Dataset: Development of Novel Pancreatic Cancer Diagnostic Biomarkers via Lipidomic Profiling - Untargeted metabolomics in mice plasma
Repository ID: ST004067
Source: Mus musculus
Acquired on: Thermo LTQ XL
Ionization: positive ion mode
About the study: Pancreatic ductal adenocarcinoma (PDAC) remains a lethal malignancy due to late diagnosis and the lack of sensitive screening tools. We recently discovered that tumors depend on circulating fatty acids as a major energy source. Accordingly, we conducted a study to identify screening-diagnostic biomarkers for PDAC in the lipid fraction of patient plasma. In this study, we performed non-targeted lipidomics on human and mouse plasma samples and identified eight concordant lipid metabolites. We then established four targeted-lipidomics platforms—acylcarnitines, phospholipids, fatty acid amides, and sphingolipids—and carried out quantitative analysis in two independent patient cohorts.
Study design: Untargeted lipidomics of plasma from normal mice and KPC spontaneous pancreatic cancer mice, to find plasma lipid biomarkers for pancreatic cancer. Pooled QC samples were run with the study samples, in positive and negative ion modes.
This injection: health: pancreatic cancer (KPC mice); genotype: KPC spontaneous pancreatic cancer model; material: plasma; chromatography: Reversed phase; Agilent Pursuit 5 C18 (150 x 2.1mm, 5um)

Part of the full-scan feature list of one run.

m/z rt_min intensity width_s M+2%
510.353 4.24 1.9e6 3 -
301.140 4.25 2.5e6 20 -
282.278 4.26 1.2e7 5 -
228.231 4.27 3.9e7 5 -
270.278 4.28 3.6e6 5 -
379.280 4.30 4.5e6 4 -
339.288 4.30 4.3e6 4 -
353.265 4.30 2.5e6 3 -
357.298 4.30 2.3e6 3 -
353.255 4.36 1.4e6 2 -
283.273 4.37 6.8e7 4 -
240.267 4.37 3.9e6 4 -
337.281 4.38 1.9e7 3 -
546.350 4.41 5.4e6 5 -
79.075 4.44 1.1e6 5 -
524.368 4.45 2.1e7 7 5
298.309 4.49 6.9e6 5 -
242.247 4.53 7.1e6 5 -
228.195 4.53 3.5e6 4 -
270.278 4.53 1.5e7 4 -
297.288 4.59 6.7e6 5 -
371.100 4.61 6.3e6 6 -
546.350 4.62 2.2e6 2 -
351.296 4.63 2.3e6 2 -
413.264 4.65 1.8e7 6 -
284.293 4.65 1.4e7 4 -
306.275 4.65 4.3e6 3 -
149.023 4.65 4.6e6 17 -
279.158 4.66 3.5e6 22 -
391.283 4.68 2.3e7 13 -
473.315 4.69 7.0e6 4 -
371.314 4.71 1.1e7 7 -
310.309 4.71 5.1e6 4 -
393.296 4.72 6.2e6 10 -
312.324 4.74 4.8e6 5 -
256.262 4.76 8.0e7 6 -
298.309 4.76 2.6e6 4 -
311.304 4.84 6.8e7 6 -
365.312 4.84 1.5e7 5 -
707.636 4.84 1.3e6 2 -
268.299 4.85 3.9e6 6 -
381.286 4.86 3.0e6 5 -
230.247 4.90 9.8e5 5 -
244.262 4.90 9.0e5 4 -
281.171 4.91 8.8e5 3 -
419.306 4.92 1.6e6 4 -
326.340 4.95 1.1e7 4 -
282.278 4.98 1.4e6 13 -
462.144 4.99 1.8e6 4 -
280.262 4.99 1.8e6 4 -
445.118 4.99 1.8e6 5 -
270.278 5.02 1.2e7 6 -
298.309 5.03 2.5e7 4 -
320.291 5.03 1.9e6 4 -
312.324 5.07 2.2e6 5 -
340.355 5.07 1.0e6 3 -
301.140 5.09 1.8e6 22 -
505.343 5.09 1.0e6 2 -
244.262 5.09 8.3e5 2 -
407.384 5.15 9.0e6 12 -
457.339 5.15 7.4e6 7 -
435.358 5.17 5.7e7 5 4
338.340 5.17 3.9e7 7 -
360.322 5.17 8.3e6 9 -
323.233 5.17 5.2e6 5 -
98.984 5.17 2.8e6 6 -
869.709 5.17 2.2e6 2 -
211.108 5.17 2.0e6 4 -
340.356 5.25 1.0e7 5 -
366.321 5.26 3.3e6 4 -
179.063 5.26 1.6e6 41 -
284.293 5.26 7.9e7 7 -
391.282 5.29 2.0e6 11 -
421.323 5.30 3.4e6 4 -
149.023 5.31 1.6e6 16 -
298.309 5.35 3.1e6 7 -
279.158 5.35 2.1e6 17 -
536.163 5.35 1.5e6 4 -
419.343 5.35 1.2e6 3 -
281.171 5.36 1.0e6 4 -
259.189 5.37 1.9e6 30 -
340.319 5.37 1.1e6 5 -
425.360 5.53 6.3e7 15 4
871.697 5.53 1.1e6 7 -
127.147 5.53 1.1e6 8 -
447.342 5.53 1.9e7 20 -
308.293 5.53 3.7e6 4 -
313.236 5.53 2.1e6 12 -
464.319 5.53 1.2e6 4 -
242.283 5.55 5.5e6 21 -
463.316 5.56 4.5e6 8 -
341.267 5.56 1.1e6 9 -
281.210 5.57 4.4e6 16 -
155.069 5.60 1.3e6 13 -
312.325 5.60 9.5e5 4 -
586.436 5.61 9.1e5 2 -
396.418 5.64 1.0e6 3 -
326.340 5.69 9.8e5 2 -
682.632 5.71 1.4e6 10 -
179.063 5.73 8.8e5 11 -
259.204 5.79 1.4e6 4 -
322.309 5.80 9.4e5 3 -
209.051 5.80 7.7e5 32 -
442.352 5.84 7.7e6 6 -
312.325 5.84 2.2e6 4 -
284.293 5.88 6.5e5 25 -
701.557 5.91 7.9e5 4 -
179.063 5.91 6.4e5 23 -
149.023 5.95 1.3e6 38 -
157.083 5.98 8.0e5 28 -
413.264 6.00 7.4e5 20 -
258.278 6.01 4.4e7 36 -
301.140 6.01 2.9e6 33 -
281.171 6.01 1.6e6 31 -
104.106 6.01 5.8e5 3 -
195.035 6.01 5.2e5 18 -
259.189 6.02 1.5e6 27 -
391.282 6.02 9.7e5 32 -
135.101 6.02 6.8e5 21 -
536.428 6.04 5.7e5 12 -
256.262 6.06 4.8e5 10 -
368.350 6.10 1.1e6 12 -
756.551 6.15 6.6e5 5 -
806.566 6.18 4.9e5 3 -
424.449 6.20 1.4e6 4 -
685.432 6.28 1.3e6 7 -
782.567 6.28 2.4e6 6 -
104.106 6.30 8.7e5 9 -
663.450 6.31 9.1e6 6 11
756.551 6.31 7.2e5 4 -
920.721 6.31 6.5e5 5 -
703.571 6.34 5.7e6 4 -
806.565 6.38 2.4e6 7 -
145.864 6.38 5.2e5 3 -
379.353 6.41 1.1e7 8 -
284.293 6.44 4.0e5 15 -
149.022 6.44 2.7e5 4 -
115.245 6.45 3.2e5 3 -
301.139 6.46 3.3e5 7 -
145.863 6.50 2.9e5 4 -
782.566 6.51 2.1e6 6 12
808.582 6.56 2.6e5 3 -
115.243 6.57 2.5e5 4 -
760.572 6.61 3.2e5 13 -
209.050 6.84 4.0e5 12 -
195.035 6.84 2.9e5 8 -
452.480 6.89 1.9e6 9 -
782.566 6.94 7.3e5 7 -
369.349 6.95 1.2e7 9 4
758.565 6.95 4.5e6 8 13
784.581 6.95 1.9e6 8 -
810.597 6.95 5.5e5 3 -
115.238 6.97 6.7e5 4 -
145.850 6.97 5.9e5 5 -
780.548 6.97 4.5e5 3 -
104.106 6.98 6.5e5 12 -
279.157 7.00 7.4e5 13 -
391.282 7.00 5.0e5 12 -
301.139 7.01 1.3e6 13 -
259.281 7.03 9.9e5 4 -
281.171 7.03 6.6e5 10 -
149.022 7.03 6.2e5 17 -
772.582 7.03 4.9e5 3 -
768.587 7.03 4.7e5 4 -
272.293 7.06 1.2e6 19 -
834.596 7.10 5.5e5 6 -
256.262 7.14 2.2e5 12 -
760.582 7.18 1.5e6 6 -
259.281 7.18 6.3e5 15 -
782.564 7.18 2.0e5 3 -
810.596 7.25 1.1e6 9 -
811.600 7.29 5.5e5 8 -
259.270 7.31 5.6e5 9 -
259.189 7.31 3.2e5 9 -
185.092 7.34 3.5e5 28 -
104.106 7.34 2.8e5 9 -
786.596 7.41 2.2e6 20 12
115.014 7.41 1.5e5 5 -
259.201 7.58 6.0e5 14 -
421.399 7.59 5.2e5 11 -
808.578 7.59 3.4e5 19 -
143.045 7.60 2.8e5 24 -
104.106 7.64 4.1e5 8 -
480.511 7.66 2.8e6 15 -
812.613 7.70 3.3e5 8 -
104.106 7.84 4.0e5 4 -
195.035 7.92 4.0e5 31 -
230.247 7.93 3.4e5 19 -
143.045 7.98 6.5e5 26 -
115.014 7.99 3.8e5 2 -
79.075 8.02 6.0e5 45 -
135.101 8.02 5.5e5 47 -
391.282 8.02 4.8e5 21 -
104.106 8.02 6.7e5 7 -
284.293 8.04 4.0e5 38 -
494.526 8.05 8.2e5 19 -
230.247 8.05 4.1e5 5 -
788.613 8.10 8.1e5 9 -
271.317 8.16 1.3e6 21 -
270.314 8.19 7.1e6 21 -
104.106 8.22 6.2e5 9 -
461.353 8.40 4.7e5 4 -
259.203 8.43 1.0e6 26 -
286.309 8.46 3.7e7 53 -
230.247 8.46 6.4e5 16 -
259.189 8.47 1.1e6 7 -
288.315 8.53 6.6e5 21 -
647.456 8.65 2.2e6 10 -
509.546 8.72 2.1e6 13 -
508.543 8.78 5.8e6 13 -
104.106 8.78 1.0e6 10 -
309.202 8.87 5.9e5 3 -
272.293 8.91 6.9e5 12 -
259.204 8.93 1.3e6 31 -
259.281 8.93 1.2e6 63 -
391.282 8.93 7.7e5 51 -
463.445 9.03 2.0e7 11 4
522.558 9.14 6.1e5 5 -
104.106 9.15 5.6e5 6 -
813.681 9.18 9.6e5 10 -
259.205 9.28 1.2e6 9 -
369.350 9.34 1.5e6 67 -
104.106 9.58 6.9e5 4 -
259.204 9.73 1.3e6 27 -
259.281 9.74 1.2e6 27 -
272.293 9.80 7.0e5 52 -
259.206 9.82 1.3e6 15 -
258.278 9.83 7.4e6 150 -
259.189 9.85 1.2e6 3 -
272.294 10.02 5.9e5 5 -
536.574 10.07 4.4e6 16 -
601.546 10.07 8.7e5 7 -
494.527 10.28 7.4e5 4 -
272.293 10.39 6.8e5 70 -
259.264 10.58 1.2e6 5 -
259.189 10.59 1.2e6 5 -
171.098 10.65 6.0e5 17 -
259.281 10.68 1.0e6 8 -
259.202 10.71 1.3e6 12 -
115.014 10.72 5.3e5 3 -
383.814 10.95 7.9e5 18 -
461.354 10.95 6.3e5 9 -
461.353 11.24 6.4e5 14 -
369.350 11.56 1.7e6 32 -
482.951 11.56 7.5e5 58 -
461.354 11.56 6.3e5 8 -
720.574 11.60 6.9e5 17 -
719.571 11.62 1.3e6 32 -
482.951 11.66 5.9e5 6 -
629.577 11.83 1.2e6 15 -
209.051 11.84 1.2e6 558 -
115.014 11.86 5.9e5 6 -
522.558 12.04 1.0e6 14 -
393.295 12.13 7.2e5 171 -
226.950 12.21 5.8e5 3 -
365.301 12.28 9.3e5 230 -
135.101 12.29 5.0e5 13 -
83.046 12.53 5.4e5 4 -
135.101 12.56 5.8e5 26 -
157.083 12.61 1.8e6 495 -
279.158 12.70 1.7e6 458 -
606.651 12.73 6.0e5 7 -
259.189 12.90 1.4e6 388 -
391.282 12.90 1.1e6 479 -
149.022 12.94 1.4e6 479 -
171.098 12.97 7.6e5 156 -
697.577 13.39 6.4e5 4 -
369.350 13.42 7.7e6 38 -
695.571 13.42 5.3e6 41 -
533.524 13.42 9.5e6 16 -
171.098 13.54 6.7e5 9 -
226.950 13.58 7.3e5 8 -
115.014 13.84 6.5e5 12 -
115.014 13.97 6.4e5 2 -
171.098 14.03 7.0e5 104 -
282.174 14.17 4.7e5 3 -
550.589 14.38 5.5e5 6 -
83.046 14.53 6.0e5 3 -
282.174 14.66 5.5e5 42 -
158.963 14.70 4.9e5 5 -
414.267 14.71 5.2e5 8 -
393.296 14.73 7.3e5 94 -
414.267 14.83 4.5e5 4 -
414.267 14.91 5.0e5 10 -
158.963 15.03 5.0e5 5 -
171.098 15.41 5.4e5 3 -
393.296 15.44 5.3e5 2 -
671.571 15.53 5.4e6 38 12
369.350 15.62 5.5e6 44 -
171.098 15.83 6.0e5 11 -
561.555 16.12 1.8e6 20 -
171.098 16.19 6.0e5 81 -
282.174 16.23 5.8e5 3 -
282.174 16.37 5.6e5 5 -
83.046 16.61 6.2e5 9 -
301.140 16.76 8.7e6 470 -
281.171 16.76 4.1e6 479 -
413.264 16.76 2.2e6 238 -
365.301 16.76 1.1e6 105 -
309.202 16.76 1.0e6 483 -
393.295 16.76 7.7e5 108 -
143.045 16.79 1.3e6 436 -
414.267 16.80 6.0e5 23 -
185.092 16.97 1.5e6 438 -
282.174 17.04 6.0e5 48 -
115.014 17.05 8.4e5 196 -
195.035 17.27 8.2e5 19 -
466.532 17.36 5.2e5 7 -
104.114 17.41 3.7e5 4 -
90.976 17.52 1.2e6 14 -
83.046 17.52 1.0e6 17 -
226.950 17.53 3.5e6 14 -
158.963 17.53 2.3e6 15 -
294.937 17.53 7.6e5 12 -
362.925 17.53 5.9e5 12 -
118.122 17.55 5.4e5 14 -
134.117 17.56 5.4e5 14 -
288.920 17.62 4.5e5 3 -
220.933 17.66 6.1e5 5 -
152.946 17.69 6.8e5 12 -
116.985 17.73 4.6e5 5 -
145.016 17.74 7.7e6 10 -
205.074 17.74 6.8e6 10 -
189.096 17.74 4.1e6 7 -
161.065 17.74 1.1e6 7 -
129.039 17.74 9.9e5 7 -
177.042 17.74 8.6e5 9 -
163.027 17.74 5.8e5 9 -
274.974 17.75 6.0e5 7 -
185.092 17.80 3.8e5 28 -
369.350 17.88 3.4e5 44 -
143.045 17.97 2.6e5 7 -
288.288 18.04 2.4e5 2 -
195.035 18.25 3.4e5 115 -
185.092 18.31 2.5e5 4 -
191.022 18.33 2.7e5 5 -
177.042 18.40 2.4e5 4 -
149.022 18.41 4.7e5 41 -
149.022 18.62 5.1e5 8 -
149.022 18.75 5.1e5 3 -
149.034 19.31 5.7e5 27 -
115.267 19.35 3.2e5 7 -
302.143 19.77 2.6e5 8 -
149.116 19.88 2.8e5 5 -
